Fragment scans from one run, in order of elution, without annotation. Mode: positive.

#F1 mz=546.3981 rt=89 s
strong (>30%): 184.073 529.373
medium (5-30%): 403.237 528.348 291.235 133.087 165.087 209.121
weak (<5%): 247.207 177.113 335.258 89.060 544.606 121.064

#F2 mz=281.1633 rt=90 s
strong (>30%): 151.028 150.026 149.023 281.167
medium (5-30%): 207.092 206.086
weak (<5%): 121.030 123.032 221.113 122.031 263.232 205.084 149.132

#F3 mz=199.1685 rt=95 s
strong (>30%): 98.976 157.975 158.016
medium (5-30%): 98.962 111.115 140.001 116.947 84.083 157.130 123.122 97.989
weak (<5%): 140.011 125.115 69.071

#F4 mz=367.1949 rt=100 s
strong (>30%): 367.193
medium (5-30%): 88.113 89.117
weak (<5%): 322.309 119.023 219.070 179.040 88.076 105.005 191.038 145.031 133.034 231.069 350.306

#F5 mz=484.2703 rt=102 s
strong (>30%): 441.238 343.275 426.356
medium (5-30%): 341.263 449.369 342.283 423.227 341.301 383.328 176.995 423.209
weak (<5%): 342.267 467.380 467.323

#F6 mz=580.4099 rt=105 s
strong (>30%): 522.354
medium (5-30%): 580.408 184.073 302.143 301.139
weak (<5%): 504.345

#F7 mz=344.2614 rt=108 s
strong (>30%): 344.260
medium (5-30%): 327.078 240.269 327.237
weak (<5%): 298.256 327.008 255.211 326.304 174.992 215.026 98.985 309.216 250.996 327.256

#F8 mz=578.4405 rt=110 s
strong (>30%): 282.279 300.290 578.438 457.204 518.263
weak (<5%): 252.265 264.269 437.311 279.099 301.141

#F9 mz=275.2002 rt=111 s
strong (>30%): 275.198 149.059
medium (5-30%): 121.027 191.105 93.033 256.962 257.191 177.079
weak (<5%): 69.071 161.098 240.100 258.139 217.147 201.142

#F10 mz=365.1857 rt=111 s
strong (>30%): 365.184
medium (5-30%): 305.247 320.303 305.226 135.077 149.020 304.257
weak (<5%): 289.257 203.055 217.156 320.283 161.094 149.060 279.173

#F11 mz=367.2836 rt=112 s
strong (>30%): 367.282
medium (5-30%): 88.112 89.117 322.314
weak (<5%): 149.057 149.025 93.071 184.071 201.041 69.071 203.146 279.158 255.137 55.058

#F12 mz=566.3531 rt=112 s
strong (>30%): 566.357
medium (5-30%): 367.290 508.299 413.737
weak (<5%): 59.060 472.174 184.077 414.229 288.244 463.244 59.068 325.137 548.316 508.356

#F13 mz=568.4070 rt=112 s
strong (>30%): 510.355
medium (5-30%): 568.404 184.073 492.345

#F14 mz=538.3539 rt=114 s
strong (>30%): 538.350 480.346
medium (5-30%): 184.073 478.179
weak (<5%): 339.286 532.339 477.171 473.251 223.063 520.312 59.064 462.304 397.304 281.054

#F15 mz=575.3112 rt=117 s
strong (>30%): 575.304
medium (5-30%): 280.161 149.023 279.156 150.027 59.063 297.244 206.090
weak (<5%): 205.083 297.223 206.108

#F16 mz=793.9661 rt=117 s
strong (>30%): 793.955 532.333 473.265
medium (5-30%): 510.373 184.081 104.108 510.343

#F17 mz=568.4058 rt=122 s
strong (>30%): 510.355
medium (5-30%): 568.407 184.074 492.343
weak (<5%): 104.108

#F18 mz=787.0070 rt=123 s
strong (>30%): 532.332
medium (5-30%): 787.012 473.265

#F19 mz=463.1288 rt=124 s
strong (>30%): 281.051 223.065 207.030 297.086 355.070 301.141 371.104 420.267 88.113
medium (5-30%): 463.127 445.201 446.134 59.065 341.005

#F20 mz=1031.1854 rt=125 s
strong (>30%): 1031.172
medium (5-30%): 532.336 971.545 533.336 548.308 104.108 510.366 1019.729 1001.293 549.327
weak (<5%): 473.256 556.281 511.340

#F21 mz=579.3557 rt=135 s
strong (>30%): 301.141
medium (5-30%): 301.212 579.362

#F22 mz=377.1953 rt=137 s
strong (>30%): 377.197 295.196 256.966
medium (5-30%): 336.219 261.043 317.187 313.201 359.319 217.053 336.206 304.900
weak (<5%): 335.186 99.054 167.113

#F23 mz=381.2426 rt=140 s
strong (>30%): 381.248 102.129
medium (5-30%): 149.060 282.279 203.143 103.131 217.156 135.078 363.317 103.087 241.154 163.112 280.103 280.218

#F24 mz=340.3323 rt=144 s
strong (>30%): 340.328 59.061 282.283
medium (5-30%): 313.332 323.204 323.242 323.277 322.316 172.122 305.287 280.258
weak (<5%): 266.288 159.998 57.074

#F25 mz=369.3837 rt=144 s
strong (>30%): 369.388 88.114 282.280
medium (5-30%): 88.124 327.086 301.134 351.244 351.275 301.150 59.062 310.272 95.089
weak (<5%): 352.294 328.222

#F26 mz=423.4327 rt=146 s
strong (>30%): 322.213 423.428
medium (5-30%): 321.206 382.229 382.263 140.145 282.173
weak (<5%): 340.214 58.069 405.238 363.160 361.207 70.069

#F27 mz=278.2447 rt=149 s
strong (>30%): 278.245 149.023
medium (5-30%): 158.012 205.085 243.121 98.978 261.248
weak (<5%): 260.159 218.067 261.227 214.155 159.064 115.078 123.088

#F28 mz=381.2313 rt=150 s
strong (>30%): 321.209
medium (5-30%): 381.235
weak (<5%): 102.129 103.132 339.225 289.247 363.284

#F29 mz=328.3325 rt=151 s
strong (>30%): 328.331 59.063
medium (5-30%): 310.310 311.294 270.280
weak (<5%): 292.310 98.981 279.223 269.968 293.252

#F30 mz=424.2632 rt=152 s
strong (>30%): 424.270 239.157
medium (5-30%): 301.158 407.331 225.128 406.358 389.304 364.282 323.210 223.109 71.067
weak (<5%): 105.068 81.075 105.075

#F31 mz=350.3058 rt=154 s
strong (>30%): 350.302
medium (5-30%): 333.285
weak (<5%): 333.268 266.158 225.094 309.105 292.256 71.060 333.309 72.064 127.085 121.100 176.984 136.079

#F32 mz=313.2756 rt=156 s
strong (>30%): 149.022 91.054 313.272 205.084
weak (<5%): 268.269 121.032 239.075 239.058 55.053 170.118 245.245 65.043 181.080

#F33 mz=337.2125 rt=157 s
strong (>30%): 59.063 337.214
weak (<5%): 279.088

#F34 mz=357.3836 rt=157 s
strong (>30%): 88.113 357.388
medium (5-30%): 270.277
weak (<5%): 339.391 340.373 339.376 59.066

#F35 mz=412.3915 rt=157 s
strong (>30%): 412.386 59.063
medium (5-30%): 395.339 100.117
weak (<5%): 143.119 132.142

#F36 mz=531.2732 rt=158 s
strong (>30%): 531.267 119.085
medium (5-30%): 397.208 488.229 488.288 235.148 472.279 263.137 133.063 496.428 487.216
weak (<5%): 368.321 83.050 263.121

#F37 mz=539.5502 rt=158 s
strong (>30%): 270.278 503.456
medium (5-30%): 184.081 503.500 270.302 270.322
weak (<5%): 185.076 479.199

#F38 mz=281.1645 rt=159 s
strong (>30%): 151.029 150.027 149.023
medium (5-30%): 207.092 281.163 206.090
weak (<5%): 123.033 205.083 121.030 122.033 221.020

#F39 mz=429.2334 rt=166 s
strong (>30%): 429.238
medium (5-30%): 295.194 309.211 369.237 370.297
weak (<5%): 347.239 342.330 85.032 411.293 366.960 383.323 295.216 383.338 265.246

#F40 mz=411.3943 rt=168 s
strong (>30%): 411.395
medium (5-30%): 59.063 132.139 394.366 309.214
weak (<5%): 379.316 263.064 149.020 375.321 137.138 99.094 393.210 352.308 305.265

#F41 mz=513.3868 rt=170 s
strong (>30%): 513.387 504.869 240.229
medium (5-30%): 496.233 453.200 327.197 133.088 177.111 59.064 496.460 371.225
weak (<5%): 452.246 451.277 89.059

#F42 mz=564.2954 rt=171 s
strong (>30%): 504.276 443.225 564.300
medium (5-30%): 461.237 503.195
weak (<5%): 235.999 547.333 503.175 256.292

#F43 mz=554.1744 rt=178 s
strong (>30%): 371.101 355.070 554.177
medium (5-30%): 223.063 281.051 267.000 207.032 537.148 519.139 297.080
weak (<5%): 537.440 341.019 256.301 445.123

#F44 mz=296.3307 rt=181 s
strong (>30%): 149.023 296.331
medium (5-30%): 205.085 279.158
weak (<5%): 121.029

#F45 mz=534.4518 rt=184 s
strong (>30%): 256.299
medium (5-30%): 534.451

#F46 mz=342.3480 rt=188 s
strong (>30%): 301.140 324.361
weak (<5%): 59.062 325.306

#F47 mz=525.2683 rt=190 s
strong (>30%): 465.251 525.269
medium (5-30%): 405.234 391.212 405.209 213.006
weak (<5%): 367.278 391.233 465.289 184.067 258.110

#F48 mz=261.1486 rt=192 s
strong (>30%): 98.977 142.082
medium (5-30%): 148.108 147.104 99.973 99.982

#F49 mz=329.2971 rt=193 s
strong (>30%): 329.295 98.985
medium (5-30%): 253.003 312.321 312.295 270.280 311.302 311.346 174.992 62.061 175.002 205.093 176.992 250.989

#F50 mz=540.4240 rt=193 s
strong (>30%): 523.401 540.427 191.108
medium (5-30%): 253.107 400.987 522.439 480.230 211.101 193.087 165.087 235.102 523.457 207.105 406.170

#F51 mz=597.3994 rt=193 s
strong (>30%): 219.173 597.403
medium (5-30%): 203.138 580.366 524.307
weak (<5%): 163.111

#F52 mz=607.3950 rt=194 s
strong (>30%): 607.393 301.138 329.239
medium (5-30%): 323.220 547.245 431.401 571.248
weak (<5%): 328.338

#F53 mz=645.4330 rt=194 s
strong (>30%): 301.141
medium (5-30%): 645.437 367.284
weak (<5%): 610.438

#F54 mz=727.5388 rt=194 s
strong (>30%): 667.516
medium (5-30%): 443.264 309.207 727.541 383.253
weak (<5%): 607.494 323.234

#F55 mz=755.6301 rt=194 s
strong (>30%): 755.629 411.246
medium (5-30%): 329.236 329.248 695.438 738.509 714.481 695.544 59.063
weak (<5%): 411.198 365.148 59.072

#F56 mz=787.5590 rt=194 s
strong (>30%): 787.560 443.267 727.542
medium (5-30%): 309.208 383.242 401.267 635.492
weak (<5%): 653.517 695.505 327.218 667.521 727.478 653.484

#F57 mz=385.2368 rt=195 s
strong (>30%): 385.237
medium (5-30%): 325.228 368.396 59.061 367.332 88.115
weak (<5%): 368.322 353.362 147.116 324.341 309.211 135.081 62.979 284.293

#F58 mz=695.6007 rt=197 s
strong (>30%): 351.302 580.535
medium (5-30%): 695.609 310.351 270.308 579.527 569.262 417.350 413.252
weak (<5%): 350.294 350.320 329.249 417.323 635.432

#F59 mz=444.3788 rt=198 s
strong (>30%): 444.378
medium (5-30%): 59.063 310.217
weak (<5%): 324.231 323.229 309.208 386.261 384.267 302.144 301.132 185.112 427.257 391.354 386.358

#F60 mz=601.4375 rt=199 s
strong (>30%): 601.431
medium (5-30%): 413.319 541.223 541.255 543.380 525.372 541.338 541.304 481.223 59.062 481.204 270.320 413.263 497.163

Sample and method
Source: Mus musculus
Treatment: high-fat diet plus streptozotocin
Strain: C57BL/6
Time: 16 weeks of age
Material: dorsal root ganglia
Study: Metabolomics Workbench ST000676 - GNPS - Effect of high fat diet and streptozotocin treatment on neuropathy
